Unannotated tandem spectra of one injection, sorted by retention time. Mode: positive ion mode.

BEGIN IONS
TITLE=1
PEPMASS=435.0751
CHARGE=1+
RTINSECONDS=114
143.047 11
170.970 6
191.786 10
192.079 7
192.097 11
192.141 6
192.157 10
192.176 6
192.222 11
229.031 25
258.112 51
259.116 100
262.759 10
307.707 7
317.665 5
317.754 9
322.915 10
341.368 35
341.413 6
343.196 10
348.917 6
417.050 24
END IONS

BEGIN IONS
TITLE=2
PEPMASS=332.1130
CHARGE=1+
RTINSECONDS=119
92.060 10
92.065 13
92.074 12
92.089 11
92.096 19
92.112 9
92.124 11
143.028 12
156.047 100
173.063 17
190.914 10
190.932 10
190.991 63
191.058 10
191.063 10
192.080 12
192.116 17
192.174 10
192.194 11
192.234 11
257.112 38
284.090 10
END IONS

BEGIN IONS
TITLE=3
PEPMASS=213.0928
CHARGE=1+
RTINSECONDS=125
53.893 31
53.904 14
53.907 15
53.917 21
53.920 9
53.928 26
53.931 10
53.940 22
53.943 9
53.951 14
53.963 10
70.921 9
92.105 13
92.120 18
143.029 13
149.070 30
167.081 41
173.065 19
185.103 100
192.167 12
192.183 14
195.074 21
END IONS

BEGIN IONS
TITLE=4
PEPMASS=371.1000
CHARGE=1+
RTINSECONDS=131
92.040 7
92.061 10
92.067 11
92.079 14
92.107 5
92.114 8
92.118 6
143.037 10
191.773 9
192.046 8
192.064 9
192.104 5
192.145 10
192.165 6
192.202 5
262.756 6
282.089 6
317.712 5
341.300 5
341.359 30
343.190 6
355.069 100
END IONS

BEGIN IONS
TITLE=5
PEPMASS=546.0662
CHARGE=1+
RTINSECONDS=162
143.047 15
191.786 13
192.138 12
192.157 11
192.180 11
192.206 9
192.232 11
220.230 6
262.753 14
307.707 12
317.764 11
317.878 7
341.319 8
341.366 48
343.186 13
348.947 10
377.027 40
378.032 100
396.039 9
466.993 7
467.113 26
474.947 11
END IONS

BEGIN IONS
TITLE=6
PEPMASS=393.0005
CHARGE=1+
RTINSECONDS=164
128.827 3
143.042 3
152.030 5
173.082 5
192.102 5
192.126 6
192.164 4
192.206 6
192.236 4
259.801 3
262.758 4
283.881 3
290.997 3
305.022 100
317.812 3
321.010 5
341.290 3
341.398 20
343.195 5
349.012 16
353.233 7
383.829 3
END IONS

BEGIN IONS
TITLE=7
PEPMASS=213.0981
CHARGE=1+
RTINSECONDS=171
53.892 10
53.896 7
53.901 6
53.904 8
53.907 6
53.917 7
53.922 3
53.926 4
53.929 6
53.935 4
53.937 3
53.940 6
53.952 5
92.105 6
92.118 5
92.124 3
143.041 4
185.103 100
191.776 5
192.148 6
192.219 4
192.231 5
END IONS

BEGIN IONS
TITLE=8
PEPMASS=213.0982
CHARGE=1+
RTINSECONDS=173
53.892 8
53.896 5
53.904 5
53.907 4
53.910 4
53.913 6
53.921 5
53.924 6
53.932 3
53.936 6
53.944 3
53.947 4
53.959 3
92.094 4
92.100 4
92.116 4
92.124 4
185.103 100
191.774 4
192.142 3
192.176 4
192.218 4
END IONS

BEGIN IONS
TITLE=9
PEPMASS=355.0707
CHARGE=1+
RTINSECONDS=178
92.069 7
92.076 6
92.088 11
92.092 13
92.101 10
92.107 7
92.114 11
92.125 15
143.037 13
191.772 12
192.135 10
192.156 7
192.173 12
192.234 7
262.766 8
266.999 41
268.978 17
285.009 100
307.687 8
317.885 7
341.387 39
343.201 8
END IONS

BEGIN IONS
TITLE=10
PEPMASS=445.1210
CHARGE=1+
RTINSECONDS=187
143.034 16
156.981 7
166.150 6
191.768 15
192.084 12
192.102 12
192.136 12
192.171 7
192.196 8
192.216 11
192.237 8
262.768 13
307.676 7
316.230 6
317.706 7
341.020 11
341.279 7
341.387 43
343.206 12
343.297 8
353.200 7
429.087 100
END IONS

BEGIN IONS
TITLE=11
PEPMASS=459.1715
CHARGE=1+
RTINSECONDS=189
143.040 7
191.777 9
192.102 6
192.118 6
192.155 4
192.177 5
192.196 5
192.219 5
192.236 7
197.092 36
262.761 7
298.139 4
307.692 6
310.940 3
317.783 3
317.895 4
317.930 3
326.134 100
341.401 24
343.199 7
348.934 4
441.159 18
END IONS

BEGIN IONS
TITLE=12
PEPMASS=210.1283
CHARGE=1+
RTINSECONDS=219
191.089 27
192.095 100
193.101 47
END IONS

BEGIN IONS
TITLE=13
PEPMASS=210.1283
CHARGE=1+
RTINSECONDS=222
191.089 27
192.095 100
193.101 48
END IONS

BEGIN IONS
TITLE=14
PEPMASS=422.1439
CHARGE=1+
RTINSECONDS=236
143.047 13
191.785 11
191.817 4
192.099 5
192.131 6
192.163 6
192.176 8
192.195 6
192.213 10
192.239 5
217.966 4
246.112 100
246.170 32
262.751 9
307.708 6
317.723 5
317.810 5
341.357 7
341.405 32
343.185 10
348.941 6
353.238 7
END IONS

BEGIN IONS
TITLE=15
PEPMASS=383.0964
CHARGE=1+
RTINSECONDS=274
143.039 15
156.986 7
168.158 8
191.776 14
192.159 12
192.174 8
192.191 16
207.065 44
235.080 6
237.076 10
254.158 7
255.162 10
262.746 8
307.692 10
317.189 61
317.792 8
317.839 8
318.192 100
319.180 42
320.148 8
341.372 8
343.177 11
END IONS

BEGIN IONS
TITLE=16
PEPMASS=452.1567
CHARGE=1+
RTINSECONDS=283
128.827 8
128.836 5
143.046 11
191.785 12
192.185 8
192.206 12
192.242 6
199.097 6
250.764 4
259.099 53
262.757 11
276.126 100
276.161 5
307.704 7
317.700 5
317.836 6
318.047 6
341.326 5
343.193 13
354.328 5
360.140 5
434.134 15
END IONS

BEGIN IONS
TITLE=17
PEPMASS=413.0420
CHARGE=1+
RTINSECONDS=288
143.039 4
191.775 5
192.145 2
192.164 4
192.184 3
192.198 3
192.228 3
237.075 5
262.759 3
307.692 2
317.925 2
325.063 100
341.051 3
341.332 2
341.400 12
343.196 4
348.918 2
369.053 13
395.030 2
END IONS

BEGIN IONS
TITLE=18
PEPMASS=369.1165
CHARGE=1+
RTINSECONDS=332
92.104 14
92.113 13
92.130 16
128.839 8
143.048 18
177.054 100
191.789 12
192.154 7
192.204 19
193.050 15
193.086 17
262.755 12
317.690 7
317.743 7
317.800 8
317.842 7
317.994 7
334.091 40
341.403 42
343.187 15
343.217 8
348.917 7
END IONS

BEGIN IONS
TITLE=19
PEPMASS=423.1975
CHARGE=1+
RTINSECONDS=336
143.048 8
156.994 5
191.787 8
192.096 6
192.112 10
192.150 7
192.173 5
192.186 7
192.214 4
192.230 5
235.083 8
247.095 10
262.766 8
317.686 5
317.885 5
318.155 78
341.389 21
343.206 8
353.238 4
359.197 16
383.810 5
405.186 100
END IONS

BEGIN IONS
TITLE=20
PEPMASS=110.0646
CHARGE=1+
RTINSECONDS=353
53.894 15
53.898 10
53.901 8
53.905 16
53.913 7
53.916 10
53.919 6
53.924 7
53.926 7
53.930 6
53.934 6
53.937 6
53.949 6
53.961 6
58.070 7
82.069 100
92.084 9
92.099 9
92.110 8
92.119 9
92.126 5
100.080 73
END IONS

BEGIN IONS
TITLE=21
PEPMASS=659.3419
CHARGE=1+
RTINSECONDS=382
191.776 4
192.098 4
192.118 5
192.156 4
192.188 4
192.220 3
192.236 2
262.756 5
263.143 3
300.139 5
307.694 4
317.686 3
341.396 16
343.192 5
383.843 2
397.206 6
431.231 100
467.120 10
474.901 3
528.248 35
572.160 9
641.335 6
END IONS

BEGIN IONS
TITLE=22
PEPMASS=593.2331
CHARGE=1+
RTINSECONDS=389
156.990 4
168.171 5
191.781 8
192.116 5
192.135 8
192.173 5
192.205 8
192.239 7
262.767 8
291.170 5
292.117 56
303.170 28
307.701 5
317.714 5
317.773 4
341.410 27
343.200 9
417.201 100
467.139 17
468.151 12
474.938 7
572.169 19
END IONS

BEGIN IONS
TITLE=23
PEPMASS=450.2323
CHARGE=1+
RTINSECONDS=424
143.041 11
191.779 6
192.015 5
192.053 7
192.071 6
192.095 9
192.118 5
192.137 7
192.171 8
203.142 5
221.154 9
239.164 45
257.174 12
262.753 8
274.143 5
283.780 4
307.696 5
341.407 25
343.191 7
348.926 4
397.183 17
415.195 100
END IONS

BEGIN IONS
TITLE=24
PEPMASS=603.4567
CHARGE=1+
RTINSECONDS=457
191.778 7
192.063 7
192.083 9
192.106 6
192.124 6
192.155 7
192.184 6
192.202 10
192.243 9
243.158 6
262.761 8
302.232 100
307.700 5
317.804 4
341.328 5
343.197 9
348.932 5
357.181 7
467.129 19
467.200 4
474.940 6
572.161 18
END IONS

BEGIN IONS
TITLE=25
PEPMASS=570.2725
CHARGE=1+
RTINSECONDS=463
156.982 7
191.771 15
192.057 7
192.096 9
192.134 17
192.189 11
192.208 9
192.232 13
255.210 100
262.766 15
273.221 23
307.687 10
317.690 9
317.738 8
341.387 8
343.200 12
353.211 8
431.242 64
449.252 94
467.137 32
467.220 7
474.929 14
END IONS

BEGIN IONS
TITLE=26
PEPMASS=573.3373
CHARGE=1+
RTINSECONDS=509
191.776 19
192.128 17
192.146 15
192.158 7
192.175 12
192.210 15
192.221 14
192.238 8
257.226 100
262.762 20
307.694 12
317.716 8
317.809 7
331.721 8
341.412 54
343.199 17
348.938 8
433.255 24
467.128 40
467.280 9
474.945 16
477.276 10
END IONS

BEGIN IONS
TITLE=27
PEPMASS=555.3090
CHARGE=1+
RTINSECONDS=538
143.042 14
189.163 32
191.779 12
192.112 10
192.133 14
192.158 8
192.214 12
192.235 9
203.179 40
213.163 8
231.174 30
262.762 9
333.205 86
341.310 7
341.423 41
343.198 12
348.930 8
378.263 100
394.294 43
426.266 44
467.128 24
474.934 9
END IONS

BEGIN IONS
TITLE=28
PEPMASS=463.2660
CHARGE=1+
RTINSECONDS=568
143.044 4
156.992 2
165.091 2
191.106 10
191.782 4
192.108 3
192.146 3
192.188 3
205.122 29
245.153 5
262.758 3
287.200 100
297.184 2
341.402 2
343.193 3
367.136 4
409.202 2
427.211 6
445.220 8
END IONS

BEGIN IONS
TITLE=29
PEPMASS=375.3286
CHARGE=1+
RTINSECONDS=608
92.030 3
92.036 3
92.048 4
92.057 5
92.074 6
92.081 5
92.096 4
92.109 4
92.126 3
143.044 5
191.781 5
192.044 3
192.065 4
192.084 3
192.115 3
192.142 4
192.202 4
192.240 3
211.205 23
262.769 3
313.237 100
343.209 3
END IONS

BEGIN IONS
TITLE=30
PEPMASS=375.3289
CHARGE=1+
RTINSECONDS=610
92.044 4
92.050 3
92.064 4
92.078 5
92.090 8
92.096 4
92.112 4
92.124 4
143.045 6
191.783 6
192.075 5
192.096 8
192.121 3
192.146 4
192.176 5
192.193 4
192.232 6
211.205 24
262.766 7
313.237 100
343.200 4
348.987 3
END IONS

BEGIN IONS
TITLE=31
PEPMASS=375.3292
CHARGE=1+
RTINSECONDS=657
92.060 8
92.078 11
92.086 16
92.089 15
92.104 10
92.115 13
92.118 12
143.035 16
170.974 8
191.769 14
192.100 8
192.116 13
192.154 11
192.177 10
192.213 8
192.231 13
211.204 19
262.752 13
307.683 8
313.237 100
317.735 8
343.189 11
END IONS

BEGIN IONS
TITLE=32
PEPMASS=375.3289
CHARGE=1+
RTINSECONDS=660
92.089 10
92.115 16
92.126 11
143.040 9
173.092 5
192.162 11
192.197 7
192.242 8
211.205 21
220.929 4
262.087 4
262.768 10
262.800 5
279.741 4
313.237 100
317.794 9
317.973 6
323.063 5
340.290 4
343.210 10
348.925 5
353.251 8
END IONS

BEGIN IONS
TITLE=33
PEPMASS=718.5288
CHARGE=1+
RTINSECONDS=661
191.768 20
192.045 8
192.121 9
192.141 12
192.161 15
192.192 9
192.216 8
192.239 11
262.757 16
307.679 10
317.857 8
341.371 8
343.193 14
348.927 9
353.204 8
467.121 33
474.921 13
547.329 8
572.134 33
672.651 31
683.883 9
701.503 100
END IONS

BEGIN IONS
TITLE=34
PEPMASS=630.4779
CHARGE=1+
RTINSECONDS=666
191.776 16
192.132 9
192.155 14
192.194 12
192.235 16
262.240 6
262.765 17
307.692 12
317.774 11
343.206 18
353.218 12
354.259 6
371.919 7
457.486 6
459.273 15
467.140 39
474.947 12
547.834 7
572.150 31
613.449 100
622.846 8
623.026 10
END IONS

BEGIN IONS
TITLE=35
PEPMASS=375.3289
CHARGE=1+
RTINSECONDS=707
92.091 12
92.109 10
92.118 16
92.125 9
128.849 7
128.878 7
143.036 18
191.773 20
192.164 12
192.183 17
192.210 9
211.205 26
262.768 10
307.686 9
313.236 100
317.825 8
318.007 7
343.205 15
348.928 10
353.208 8
END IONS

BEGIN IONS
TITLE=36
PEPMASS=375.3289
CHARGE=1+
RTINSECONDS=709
92.094 7
92.118 17
92.125 7
128.847 7
143.028 17
156.974 9
170.965 7
177.905 5
178.925 6
192.174 11
192.190 8
192.207 8
192.236 6
211.206 26
262.764 10
278.279 7
283.969 7
307.667 8
313.237 100
318.044 8
343.203 12
348.911 11
END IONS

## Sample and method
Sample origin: Homo sapiens
Acquired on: LTQ Orbitrap
This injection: treatment: blueberry (Vaccinium corymbosum) supplement; time: 24 h; material: urine; method: positive ionization, DDA, LTQ Orbitrap
Data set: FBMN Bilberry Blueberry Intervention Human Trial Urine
